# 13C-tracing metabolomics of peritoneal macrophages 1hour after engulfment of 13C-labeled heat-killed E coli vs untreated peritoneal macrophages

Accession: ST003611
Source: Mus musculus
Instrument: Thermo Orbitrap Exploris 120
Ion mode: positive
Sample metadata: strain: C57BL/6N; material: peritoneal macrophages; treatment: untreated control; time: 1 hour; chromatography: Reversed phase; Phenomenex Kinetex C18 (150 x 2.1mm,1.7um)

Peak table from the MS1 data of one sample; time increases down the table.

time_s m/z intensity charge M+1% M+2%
33 108.039 9.1e4 - - -
33 80.016 8.7e4 - - -
33 143.002 8.0e4 - - -
33 86.026 7.3e4 - - -
33 168.051 7.2e4 - - -
33 229.995 7.1e4 - - -
33 259.937 7.0e4 - - -
33 362.886 7.0e4 - - -
33 113.547 6.5e4 - - -
33 247.893 6.5e4 - - -
33 348.980 6.4e4 - - -
33 126.983 6.1e4 - - -
33 186.019 5.7e4 - - -
33 131.055 4.9e4 - - -
33 97.992 1.2e6 - - -
33 255.944 1.1e6 1 6 -
33 111.039 1.0e6 - - -
33 99.034 1.0e6 - - -
33 239.967 8.6e5 1 13 12
33 232.928 8.1e5 - - -
33 83.517 6.5e5 - - -
33 112.087 5.5e5 - - -
33 257.977 5.5e5 1 13 17
33 79.520 4.7e5 - - -
33 91.524 4.3e5 - - -
33 185.023 4.3e5 - - -
33 214.918 4.1e5 - - -
33 162.007 4.1e5 - - -
33 90.028 3.9e5 - - -
33 129.979 3.0e5 - - -
33 74.032 3.0e5 - - -
33 273.955 3.0e5 - - -
33 81.014 2.7e5 - - -
33 139.018 2.6e5 - - -
33 229.099 2.6e5 - - -
33 136.008 2.5e5 - - -
33 243.922 2.4e5 - - -
33 216.951 2.3e5 - - -
33 100.025 2.3e5 - - -
33 111.043 2.1e5 - - -
33 250.939 2.0e5 - - -
33 271.917 2.0e5 - - -
33 260.924 1.8e5 - - -
33 250.612 1.7e5 - - -
33 111.550 1.7e5 - - -
33 94.521 1.6e5 - - -
33 102.970 1.6e5 - - -
33 74.033 1.6e5 - - -
33 72.028 1.6e5 - - -
33 91.528 1.5e5 - - -
33 234.961 1.3e5 - - -
33 147.990 1.3e5 - - -
33 171.006 1.3e5 - - -
33 250.961 1.3e5 - - -
33 93.024 1.3e5 - - -
33 265.903 1.3e5 - - -
33 253.011 1.2e5 - - -
33 147.516 1.1e5 - - -
33 291.640 1.1e5 - - -
33 144.992 1.0e5 - - -
33 67.510 9.9e4 - - -
33 343.145 9.8e4 - - -
33 248.901 9.5e4 - - -
33 341.942 9.1e4 - - -
33 323.932 9.0e4 - - -
33 95.523 7.8e4 - - -
33 79.516 7.7e4 - - -
33 227.945 7.6e4 - - -
33 100.042 7.4e4 - - -
33 237.908 7.2e4 - - -
33 163.003 6.9e4 - - -
33 278.891 6.2e4 - - -
33 103.032 6.2e4 - - -
33 177.007 5.3e4 - - -
33 236.921 4.9e4 - - -
33 111.020 8.9e5 - - -
33 100.033 5.1e5 - - -
33 102.533 2.2e5 - - -
33 171.993 2.2e5 - - -
33 97.534 1.8e5 - - -
33 101.528 1.8e5 - - -
33 122.547 1.7e5 - - -
33 116.002 1.6e5 - - -
33 93.034 1.6e5 - - -
33 134.992 1.4e5 - - -
33 132.077 1.3e5 - - -
33 72.009 1.2e5 - - -
33 111.531 1.2e5 - - -
33 92.024 1.0e5 - - -
33 111.541 9.6e4 - - -
33 88.525 9.6e4 - - -
33 300.645 9.2e4 - - -
33 133.134 8.1e4 - - -
33 88.521 7.8e4 - - -
33 70.511 6.9e4 - - -
33 344.876 6.8e4 - - -
33 81.016 5.8e4 - - -
33 155.505 5.7e4 - - -
34 147.113 4.8e5 - - -
34 133.097 2.6e5 - - -
